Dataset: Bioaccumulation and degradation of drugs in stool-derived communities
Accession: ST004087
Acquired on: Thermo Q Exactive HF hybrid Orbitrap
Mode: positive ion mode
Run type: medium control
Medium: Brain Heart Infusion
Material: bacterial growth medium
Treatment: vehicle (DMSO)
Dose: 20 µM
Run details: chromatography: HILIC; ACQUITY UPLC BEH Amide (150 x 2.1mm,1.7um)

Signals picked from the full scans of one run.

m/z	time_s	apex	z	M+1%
282.1183	171	2.7e6	1	11
458.2244	171	2.2e6	1	19
364.1534	171	2.0e6	-	-
131.1292	171	1.6e6	-	-
198.0526	171	1.3e6	-	-
447.2273	171	1.2e6	-	-
408.2345	171	1.1e6	-	-
388.2190	171	6.1e5	-	-
99.3035	171	5.9e5	-	-
99.3054	171	3.9e5	-	-
552.2302	171	4.7e6	1	27
326.1824	171	3.9e6	1	14
454.3025	171	3.2e6	1	17
274.2125	171	3.0e6	-	-
713.4192	171	2.6e6	1	30
212.1394	171	1.8e6	-	-
415.1936	171	1.5e6	-	-
343.2342	171	1.3e6	-	-
332.2376	171	9.9e5	-	-
312.1667	171	9.3e5	-	-
374.2036	171	7.9e5	-	-
488.3073	171	6.7e5	-	-
533.2679	171	6.5e5	-	-
360.2242	171	5.7e5	-	-
170.0924	171	3.5e6	-	-
644.3073	171	3.4e6	1	30
341.2183	171	2.7e6	1	17
723.3642	171	2.1e6	3	107
315.1662	171	2.0e6	-	-
227.6549	171	1.8e6	-	-
213.1710	171	1.4e6	-	-
511.2507	171	1.3e6	1	31
211.1078	171	1.3e6	-	-
157.1336	171	6.7e5	-	-
131.3328	171	6.3e5	-	-
164.1289	171	6.2e5	-	-
649.8632	171	5.3e5	-	-
172.1207	171	5.1e5	-	-
131.3358	171	4.2e5	-	-
451.2300	171	4.0e5	-	-
385.2195	171	3.7e5	-	-
334.1609	172	4.1e6	1	15
290.1347	172	3.6e6	1	9
463.2037	172	1.9e6	1	20
450.2569	172	1.2e6	-	-
278.1349	172	1.2e6	-	-
519.2927	172	1.2e6	-	-
502.2987	172	1.1e6	-	-
319.1500	172	1.1e6	-	-
351.2028	172	1.1e6	-	-
679.6841	172	9.6e5	3	102
428.2143	172	9.4e5	-	-
287.1172	172	7.5e5	-	-
458.2976	172	5.5e5	-	-
427.2302	172	5.1e5	-	-
757.3740	172	5.1e5	-	-
268.1655	172	4.9e5	-	-
251.6528	172	4.8e5	-	-
434.2245	172	4.5e5	-	-
490.1770	172	4.1e5	-	-
501.1941	172	3.9e5	-	-
506.2459	172	3.5e5	-	-
252.1078	172	3.8e6	1	9
428.2617	172	2.5e6	-	-
442.7477	172	2.0e6	2	49
387.1873	172	1.8e6	-	-
443.2180	172	1.8e6	2	50
234.0973	172	1.8e6	-	-
348.0705	172	1.4e6	-	-
365.1053	172	1.2e6	-	-
485.2353	172	9.1e5	-	-
214.6343	172	8.9e5	-	-
288.2277	172	8.6e5	-	-
358.1719	172	8.6e5	-	-
596.3768	172	6.8e5	-	-
409.2443	172	6.2e5	-	-
432.2816	172	5.2e5	-	-
507.2689	172	5.0e5	-	-
452.2502	172	4.7e5	-	-
669.3569	172	4.5e5	-	-
423.2235	172	3.6e5	-	-
404.2333	172	3.5e5	-	-
405.1980	173	4.1e6	-	-
416.2140	173	2.8e6	1	24
600.2987	173	2.5e6	-	-
418.2660	173	1.8e6	-	-
724.3149	173	1.4e6	1	37
267.1011	173	1.1e6	-	-
381.2132	173	1.0e6	-	-
409.2200	173	8.8e5	-	-
300.1666	173	8.3e5	-	-
174.1601	173	8.0e5	-	-
403.1823	173	7.9e5	-	-
352.7264	173	7.0e5	-	-
318.1298	173	6.7e5	-	-
373.1834	173	6.2e5	-	-
488.2831	173	5.0e5	-	-
241.1295	173	4.7e5	-	-
223.0746	173	4.4e5	-	-
529.3341	173	4.2e5	-	-
